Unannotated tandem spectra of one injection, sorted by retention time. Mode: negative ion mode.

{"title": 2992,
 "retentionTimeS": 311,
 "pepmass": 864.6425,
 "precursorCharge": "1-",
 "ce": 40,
 "productMz": [127.0000, 301.7640, 301.8079, 378.0762, 514.2888],
 "intensity": [74, 46, 100, 26, 29]}

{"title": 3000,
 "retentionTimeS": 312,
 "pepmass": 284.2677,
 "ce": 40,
 "productMz": [53.9473, 181.1269, 184.8046, 284.2675],
 "intensity": [4, 5, 4, 100]}

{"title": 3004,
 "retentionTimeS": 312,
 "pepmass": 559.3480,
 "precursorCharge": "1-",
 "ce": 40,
 "productMz": [51.9532, 68.9944, 112.9844, 299.0807, 301.7883, 518.7002, 542.4377],
 "intensity": [60, 100, 70, 64, 84, 64, 76]}

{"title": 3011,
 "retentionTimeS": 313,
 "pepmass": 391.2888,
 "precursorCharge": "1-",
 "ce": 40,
 "productMz": [59.0126],
 "intensity": [100]}

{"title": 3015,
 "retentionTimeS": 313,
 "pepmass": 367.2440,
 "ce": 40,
 "productMz": [57.0064, 69.0747, 223.2057, 301.8060],
 "intensity": [76, 72, 82, 100]}

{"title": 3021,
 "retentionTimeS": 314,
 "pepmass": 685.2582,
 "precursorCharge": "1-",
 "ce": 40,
 "productMz": [61.9871, 116.0178, 301.7848, 337.8820, 378.0491, 415.3660, 473.6757, 548.8961],
 "intensity": [100, 18, 29, 20, 21, 21, 20, 20]}

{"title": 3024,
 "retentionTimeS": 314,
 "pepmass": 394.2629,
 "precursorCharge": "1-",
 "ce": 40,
 "productMz": [61.9870, 119.8794, 301.7860, 302.3189, 310.7824],
 "intensity": [100, 13, 36, 14, 13]}

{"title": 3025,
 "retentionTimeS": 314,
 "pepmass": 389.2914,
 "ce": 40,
 "productMz": [59.0127, 110.8418, 127.1558, 150.9408, 220.8063, 224.0357, 262.0609, 301.7982],
 "intensity": [100, 29, 25, 25, 31, 28, 30, 84]}

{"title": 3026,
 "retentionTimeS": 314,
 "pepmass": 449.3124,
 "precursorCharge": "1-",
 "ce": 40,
 "productMz": [52.4990, 73.2454, 79.0875, 226.0008, 236.4500, 301.7826],
 "intensity": [36, 43, 31, 39, 34, 100]}

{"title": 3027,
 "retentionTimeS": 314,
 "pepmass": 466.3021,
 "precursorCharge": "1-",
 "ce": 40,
 "productMz": [61.9871, 62.8346, 63.1117, 74.3020, 95.8485, 108.3691, 241.3283, 334.6374, 356.2364],
 "intensity": [100, 46, 51, 44, 62, 46, 48, 54, 53]}

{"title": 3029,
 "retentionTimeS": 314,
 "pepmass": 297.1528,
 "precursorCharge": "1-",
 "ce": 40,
 "productMz": [95.8582, 130.1237, 183.0114, 210.1760, 250.8911, 297.1531],
 "intensity": [5, 5, 34, 6, 4, 100]}

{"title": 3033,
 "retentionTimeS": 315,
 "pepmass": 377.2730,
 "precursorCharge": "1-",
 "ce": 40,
 "productMz": [58.8307, 69.5330, 91.9852, 94.4250, 212.1247],
 "intensity": [98, 91, 100, 87, 100]}

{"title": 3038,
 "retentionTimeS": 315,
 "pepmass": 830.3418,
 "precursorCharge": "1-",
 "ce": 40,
 "productMz": [301.8036, 323.0932, 395.3898, 720.3727],
 "intensity": [18, 11, 100, 88]}

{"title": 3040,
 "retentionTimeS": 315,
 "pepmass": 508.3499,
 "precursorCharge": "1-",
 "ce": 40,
 "productMz": [57.9204, 59.0127, 61.9871, 122.8923, 183.0212, 301.7903],
 "intensity": [5, 10, 100, 5, 6, 26]}

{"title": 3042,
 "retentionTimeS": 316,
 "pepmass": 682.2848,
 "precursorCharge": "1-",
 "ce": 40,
 "productMz": [59.0125, 77.0009, 215.7969, 224.0797, 301.7995, 435.1694],
 "intensity": [100, 9, 12, 10, 30, 11]}

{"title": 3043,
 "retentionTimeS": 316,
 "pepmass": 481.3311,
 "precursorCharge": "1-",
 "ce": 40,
 "productMz": [59.0771, 101.0313, 116.1467, 148.1265, 180.2332, 301.7951],
 "intensity": [51, 51, 43, 51, 58, 100]}

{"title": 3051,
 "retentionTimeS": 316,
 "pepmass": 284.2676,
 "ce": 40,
 "productMz": [65.0177, 175.1445, 190.1113, 258.7574, 284.2679],
 "intensity": [4, 4, 4, 4, 100]}

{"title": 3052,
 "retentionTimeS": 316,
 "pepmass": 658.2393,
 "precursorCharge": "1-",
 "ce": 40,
 "productMz": [61.9874, 127.1404, 292.6929, 301.8071],
 "intensity": [73, 26, 25, 100]}

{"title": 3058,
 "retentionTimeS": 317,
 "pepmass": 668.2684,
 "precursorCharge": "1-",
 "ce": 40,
 "productMz": [98.8966, 257.7713, 301.7990, 405.4812, 502.9325],
 "intensity": [49, 56, 100, 51, 57]}

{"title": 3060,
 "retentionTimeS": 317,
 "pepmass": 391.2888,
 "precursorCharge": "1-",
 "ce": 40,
 "productMz": [59.0126],
 "intensity": [100]}

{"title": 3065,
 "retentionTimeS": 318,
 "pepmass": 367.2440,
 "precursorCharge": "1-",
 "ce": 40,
 "productMz": [72.0447, 217.1739, 218.9353, 263.8536, 301.7996],
 "intensity": [53, 68, 55, 58, 100]}

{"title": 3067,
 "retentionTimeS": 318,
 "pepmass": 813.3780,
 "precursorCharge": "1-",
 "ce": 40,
 "productMz": [61.9871, 195.7979, 301.7807, 596.0786],
 "intensity": [100, 9, 9, 9]}

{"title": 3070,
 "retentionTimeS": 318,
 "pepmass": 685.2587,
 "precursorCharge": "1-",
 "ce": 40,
 "productMz": [61.9871, 90.1280, 103.1337, 145.9428, 301.7939],
 "intensity": [100, 11, 12, 10, 18]}

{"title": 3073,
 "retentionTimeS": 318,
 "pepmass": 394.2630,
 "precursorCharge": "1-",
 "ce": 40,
 "productMz": [59.0128, 61.9871, 113.8682, 161.0210, 259.7491, 301.7950],
 "intensity": [13, 100, 13, 11, 13, 50]}

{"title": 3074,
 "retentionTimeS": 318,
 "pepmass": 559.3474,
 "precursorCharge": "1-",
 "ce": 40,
 "productMz": [112.9849, 188.0340, 241.8328, 294.9257, 301.8009, 327.7617, 492.1019],
 "intensity": [51, 34, 37, 36, 100, 35, 35]}

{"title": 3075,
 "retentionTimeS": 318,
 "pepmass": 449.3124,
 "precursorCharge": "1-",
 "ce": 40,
 "productMz": [62.9658, 132.9739, 188.2189, 213.8640, 304.9173],
 "intensity": [67, 75, 73, 100, 97]}

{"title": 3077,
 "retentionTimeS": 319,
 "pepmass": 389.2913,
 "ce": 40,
 "productMz": [59.0128, 70.4196, 71.3568, 127.5972, 201.4087, 315.8488, 363.3178],
 "intensity": [100, 27, 26, 28, 28, 34, 31]}

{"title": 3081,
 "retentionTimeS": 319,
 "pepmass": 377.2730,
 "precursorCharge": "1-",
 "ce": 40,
 "productMz": [52.9393, 79.9466, 84.0620, 95.8945, 210.2034, 263.0463, 301.7876],
 "intensity": [23, 24, 26, 26, 24, 24, 100]}

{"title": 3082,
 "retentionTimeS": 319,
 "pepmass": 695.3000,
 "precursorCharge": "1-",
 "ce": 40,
 "productMz": [61.9871, 63.9801, 124.1105, 160.9661, 301.8018],
 "intensity": [100, 11, 12, 12, 16]}

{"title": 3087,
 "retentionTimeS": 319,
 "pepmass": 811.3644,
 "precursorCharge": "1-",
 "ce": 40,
 "productMz": [59.0127, 61.9871, 262.2275, 265.9940, 301.8111, 798.0292],
 "intensity": [8, 100, 7, 8, 10, 8]}

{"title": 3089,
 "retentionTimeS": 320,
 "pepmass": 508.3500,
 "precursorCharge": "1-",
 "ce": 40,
 "productMz": [61.9871, 97.0532, 100.8603, 108.0354, 137.1478, 184.0415, 301.7713, 301.8121],
 "intensity": [100, 7, 7, 7, 7, 7, 13, 20]}

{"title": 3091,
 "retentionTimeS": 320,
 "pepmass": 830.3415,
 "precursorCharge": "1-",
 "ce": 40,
 "productMz": [61.9872, 80.0707, 255.0714, 311.9747, 395.3893, 423.7117, 740.1088],
 "intensity": [87, 24, 26, 100, 33, 27, 27]}

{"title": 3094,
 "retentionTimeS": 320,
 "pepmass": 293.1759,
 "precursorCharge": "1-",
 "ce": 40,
 "productMz": [52.9501, 71.0127, 88.1071, 96.9589, 136.0883, 192.1153, 193.1593, 220.1461, 221.1541, 236.1050, 249.1869, 274.8810, 293.1776],
 "intensity": [7, 10, 7, 32, 30, 29, 59, 57, 100, 76, 14, 20, 73]}

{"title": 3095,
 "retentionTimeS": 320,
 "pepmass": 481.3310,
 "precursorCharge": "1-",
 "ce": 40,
 "productMz": [208.0185, 271.1115, 301.7985, 316.1123, 378.1783],
 "intensity": [56, 65, 100, 57, 53]}

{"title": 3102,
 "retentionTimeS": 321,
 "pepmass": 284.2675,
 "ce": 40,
 "productMz": [65.9441, 86.0515, 135.8483, 284.2675],
 "intensity": [4, 4, 4, 100]}

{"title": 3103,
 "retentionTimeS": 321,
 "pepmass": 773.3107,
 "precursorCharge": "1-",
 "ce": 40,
 "productMz": [61.9870, 100.8666, 165.9636, 219.2275, 301.8004, 346.8073, 460.6506, 722.4331, 755.4182],
 "intensity": [100, 5, 5, 6, 11, 5, 5, 6, 5]}

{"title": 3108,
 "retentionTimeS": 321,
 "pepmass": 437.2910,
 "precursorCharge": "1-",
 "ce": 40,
 "productMz": [54.0324, 59.0127, 282.7332, 298.9929, 301.7754, 301.8081, 338.2350, 412.8805],
 "intensity": [31, 100, 31, 35, 44, 39, 34, 34]}

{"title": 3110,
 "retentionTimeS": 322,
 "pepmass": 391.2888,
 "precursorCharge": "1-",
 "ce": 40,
 "productMz": [59.0126],
 "intensity": [100]}

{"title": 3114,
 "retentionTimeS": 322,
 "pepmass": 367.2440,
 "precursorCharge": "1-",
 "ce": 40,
 "productMz": [77.9421, 301.7965, 355.7760],
 "intensity": [65, 100, 76]}

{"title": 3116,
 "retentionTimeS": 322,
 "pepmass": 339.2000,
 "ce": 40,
 "productMz": [183.0111, 183.0276, 339.2003],
 "intensity": [54, 8, 100]}

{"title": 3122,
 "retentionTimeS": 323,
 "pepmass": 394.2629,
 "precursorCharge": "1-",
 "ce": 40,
 "productMz": [61.9871, 101.8304, 301.8036],
 "intensity": [100, 15, 38]}

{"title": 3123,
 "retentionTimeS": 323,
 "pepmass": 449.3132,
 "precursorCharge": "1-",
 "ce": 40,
 "productMz": [61.9869, 81.8817, 202.9881, 301.7979, 402.9774],
 "intensity": [66, 65, 77, 100, 67]}

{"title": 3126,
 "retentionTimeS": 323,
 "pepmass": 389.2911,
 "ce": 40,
 "productMz": [59.0127, 61.9870, 66.9240, 98.1305, 301.7831],
 "intensity": [100, 30, 26, 26, 41]}

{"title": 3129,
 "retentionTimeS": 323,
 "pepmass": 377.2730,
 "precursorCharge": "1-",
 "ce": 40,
 "productMz": [121.0636, 188.9900, 288.7090, 301.7744, 301.8145],
 "intensity": [37, 34, 36, 100, 60]}

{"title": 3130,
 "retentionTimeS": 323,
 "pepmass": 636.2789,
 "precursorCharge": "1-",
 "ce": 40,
 "productMz": [65.9515, 301.7891, 311.2549, 311.2955, 311.3347, 414.2602, 520.0242, 636.2779],
 "intensity": [4, 16, 7, 100, 8, 4, 4, 40]}

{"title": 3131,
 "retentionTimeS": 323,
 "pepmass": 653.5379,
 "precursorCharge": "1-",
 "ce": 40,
 "productMz": [59.0126, 145.1292, 196.1767, 388.0382, 402.2924],
 "intensity": [100, 21, 21, 26, 25]}

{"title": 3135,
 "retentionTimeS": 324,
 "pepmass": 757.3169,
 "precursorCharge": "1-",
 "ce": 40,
 "productMz": [61.9871, 193.0557, 202.8459, 301.8031, 463.0270, 720.6551],
 "intensity": [100, 11, 10, 45, 10, 10]}

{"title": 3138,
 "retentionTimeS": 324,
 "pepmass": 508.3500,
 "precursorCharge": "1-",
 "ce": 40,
 "productMz": [59.0127, 60.9619, 61.9871, 301.8051],
 "intensity": [12, 11, 100, 44]}

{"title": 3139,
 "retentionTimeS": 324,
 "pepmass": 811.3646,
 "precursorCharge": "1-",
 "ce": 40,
 "productMz": [61.9870, 68.0825, 301.7924, 428.0456],
 "intensity": [100, 7, 11, 9]}

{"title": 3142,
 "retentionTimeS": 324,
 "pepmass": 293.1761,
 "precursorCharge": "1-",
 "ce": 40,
 "productMz": [71.0124, 96.9591, 136.0886, 192.1148, 193.1588, 220.1463, 221.1544, 236.1053, 249.1865, 274.8823, 293.1775],
 "intensity": [9, 27, 26, 39, 58, 55, 100, 91, 31, 14, 59]}

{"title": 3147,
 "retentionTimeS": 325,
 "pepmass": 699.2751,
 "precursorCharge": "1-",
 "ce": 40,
 "productMz": [50.9189, 61.9871, 296.9004, 301.7987, 311.2959, 576.2120, 614.5410, 636.2793],
 "intensity": [23, 31, 26, 100, 69, 25, 34, 85]}

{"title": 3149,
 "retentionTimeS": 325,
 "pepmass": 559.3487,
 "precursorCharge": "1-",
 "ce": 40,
 "productMz": [65.9840, 108.1387, 257.2143, 301.7897, 372.0447, 556.7640],
 "intensity": [83, 92, 82, 100, 95, 91]}

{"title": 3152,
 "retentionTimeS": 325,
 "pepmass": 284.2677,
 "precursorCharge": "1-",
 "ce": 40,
 "productMz": [52.1198, 65.2856, 73.4379, 105.0104, 223.8711, 284.2676],
 "intensity": [4, 4, 4, 5, 4, 100]}

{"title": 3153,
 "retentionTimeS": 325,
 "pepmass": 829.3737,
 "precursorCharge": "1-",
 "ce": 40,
 "productMz": [61.9872, 122.0996, 145.1533, 179.8743, 291.7555, 301.7973, 629.9929, 802.9944],
 "intensity": [100, 13, 13, 14, 13, 42, 13, 16]}

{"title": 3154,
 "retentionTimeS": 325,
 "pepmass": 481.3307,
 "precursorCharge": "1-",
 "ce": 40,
 "productMz": [57.0224, 58.7197, 79.4845, 99.1917, 109.3486, 132.5146, 219.4895, 220.4196, 301.7931, 433.7773],
 "intensity": [45, 49, 45, 47, 55, 58, 53, 56, 100, 57]}

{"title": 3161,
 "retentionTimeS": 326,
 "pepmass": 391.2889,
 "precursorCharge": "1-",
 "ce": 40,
 "productMz": [59.0125],
 "intensity": [100]}

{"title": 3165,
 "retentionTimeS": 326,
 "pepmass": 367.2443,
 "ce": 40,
 "productMz": [74.0673, 85.9780, 145.0275, 180.9171, 353.9437],
 "intensity": [83, 88, 89, 90, 100]}

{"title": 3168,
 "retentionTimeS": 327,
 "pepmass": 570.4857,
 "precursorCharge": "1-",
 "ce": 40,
 "productMz": [61.9870, 99.0347, 116.1011, 149.8155, 222.8789, 234.8895, 301.7678, 301.8008, 356.8216],
 "intensity": [100, 17, 15, 17, 15, 14, 16, 19, 16]}

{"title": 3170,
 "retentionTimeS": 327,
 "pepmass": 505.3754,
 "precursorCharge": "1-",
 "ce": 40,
 "productMz": [59.0126, 78.0078, 301.7974, 445.3524],
 "intensity": [100, 3, 10, 7]}

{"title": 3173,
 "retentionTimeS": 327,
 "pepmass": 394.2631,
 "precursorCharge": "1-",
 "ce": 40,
 "productMz": [59.0128, 59.9954, 61.9872, 97.0637, 101.0802, 127.1465, 142.0361, 203.2273, 301.7938, 311.3181, 329.0245, 379.3384],
 "intensity": [19, 21, 100, 22, 18, 17, 17, 17, 93, 19, 19, 22]}

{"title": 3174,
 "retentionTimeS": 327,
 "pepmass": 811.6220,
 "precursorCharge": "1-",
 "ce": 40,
 "productMz": [59.0125, 61.9872, 78.9582, 241.2167, 288.2929, 301.7915, 454.0306, 462.8281, 659.4103, 737.5848],
 "intensity": [35, 18, 14, 51, 100, 38, 7, 8, 7, 39]}

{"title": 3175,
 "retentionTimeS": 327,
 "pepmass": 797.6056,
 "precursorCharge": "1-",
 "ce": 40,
 "productMz": [61.9874, 78.9581, 189.1042, 241.2169, 288.2932, 322.8482, 479.4808, 533.3591, 545.0900, 694.4041, 737.5795, 768.1755],
 "intensity": [12, 16, 9, 44, 100, 11, 11, 9, 10, 9, 37, 10]}

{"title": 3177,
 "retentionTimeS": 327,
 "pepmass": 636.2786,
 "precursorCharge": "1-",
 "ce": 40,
 "productMz": [311.2957, 636.2780],
 "intensity": [100, 40]}

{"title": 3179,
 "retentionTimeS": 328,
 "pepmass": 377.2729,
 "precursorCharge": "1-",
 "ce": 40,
 "productMz": [50.9971, 129.0356, 144.9999, 301.7819, 301.8140, 310.3355],
 "intensity": [70, 68, 73, 100, 90, 78]}

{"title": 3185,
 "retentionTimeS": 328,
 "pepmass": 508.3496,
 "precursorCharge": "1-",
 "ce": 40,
 "productMz": [59.0125, 61.9871, 95.1311, 208.1124, 240.8231, 301.7693, 301.8119, 453.7264],
 "intensity": [19, 100, 8, 8, 9, 22, 29, 10]}

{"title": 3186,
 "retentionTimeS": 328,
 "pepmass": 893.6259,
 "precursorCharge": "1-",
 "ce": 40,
 "productMz": [73.0135, 85.8763, 117.9351, 126.0120, 141.0158, 301.7837, 412.7656],
 "intensity": [6, 6, 6, 7, 100, 39, 8]}

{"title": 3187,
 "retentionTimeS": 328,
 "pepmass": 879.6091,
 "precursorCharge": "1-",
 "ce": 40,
 "productMz": [127.0003, 165.1941, 191.0798, 292.3185, 301.7808, 350.1867, 426.9761],
 "intensity": [100, 7, 7, 6, 27, 6, 7]}

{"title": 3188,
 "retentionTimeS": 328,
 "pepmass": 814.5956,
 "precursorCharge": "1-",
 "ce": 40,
 "productMz": [61.9871, 76.9684, 81.8928, 81.9786, 225.9054, 225.9317, 288.2914, 289.2955, 301.7875, 527.0985, 722.1955, 740.5916],
 "intensity": [100, 3, 3, 3, 3, 3, 4, 7, 4, 4, 3, 4]}

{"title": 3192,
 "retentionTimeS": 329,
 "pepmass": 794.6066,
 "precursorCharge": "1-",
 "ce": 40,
 "productMz": [74.0129, 78.9580, 108.1465, 140.9037, 241.2174, 288.2926, 296.0887, 301.7645, 301.8066, 508.4211, 737.5887],
 "intensity": [14, 20, 15, 17, 43, 100, 15, 32, 58, 17, 42]}

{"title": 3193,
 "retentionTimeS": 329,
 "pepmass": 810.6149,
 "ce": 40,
 "productMz": [59.0127, 78.9579, 221.1138, 241.2168, 285.7524, 287.2866, 288.2968, 480.1283, 736.5814],
 "intensity": [19, 11, 6, 32, 6, 100, 7, 7, 38]}

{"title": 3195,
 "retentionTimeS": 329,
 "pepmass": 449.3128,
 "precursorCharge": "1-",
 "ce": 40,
 "productMz": [84.2501, 105.3318, 122.2702, 132.6942, 135.2404, 279.3552, 301.7982, 387.0649],
 "intensity": [18, 18, 17, 19, 20, 19, 100, 19]}

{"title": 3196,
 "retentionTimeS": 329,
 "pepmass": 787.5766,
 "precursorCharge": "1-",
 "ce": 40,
 "productMz": [87.0959, 218.1551, 224.0693, 241.2161, 288.2921, 301.7790, 301.8207, 649.3791, 737.5864],
 "intensity": [14, 13, 15, 44, 100, 72, 21, 13, 37]}

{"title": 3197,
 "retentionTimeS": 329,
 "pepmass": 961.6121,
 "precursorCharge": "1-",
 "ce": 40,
 "productMz": [81.9844, 106.8568, 127.0002, 141.0164, 189.1287, 207.0050, 246.7294, 510.9165],
 "intensity": [16, 19, 100, 31, 18, 18, 15, 17]}

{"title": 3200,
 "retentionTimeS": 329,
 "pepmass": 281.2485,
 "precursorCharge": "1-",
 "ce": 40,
 "productMz": [271.2916, 281.2487],
 "intensity": [1, 100]}

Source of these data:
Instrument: Thermo Q Exactive HF hybrid Orbitrap
Run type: blank
Study: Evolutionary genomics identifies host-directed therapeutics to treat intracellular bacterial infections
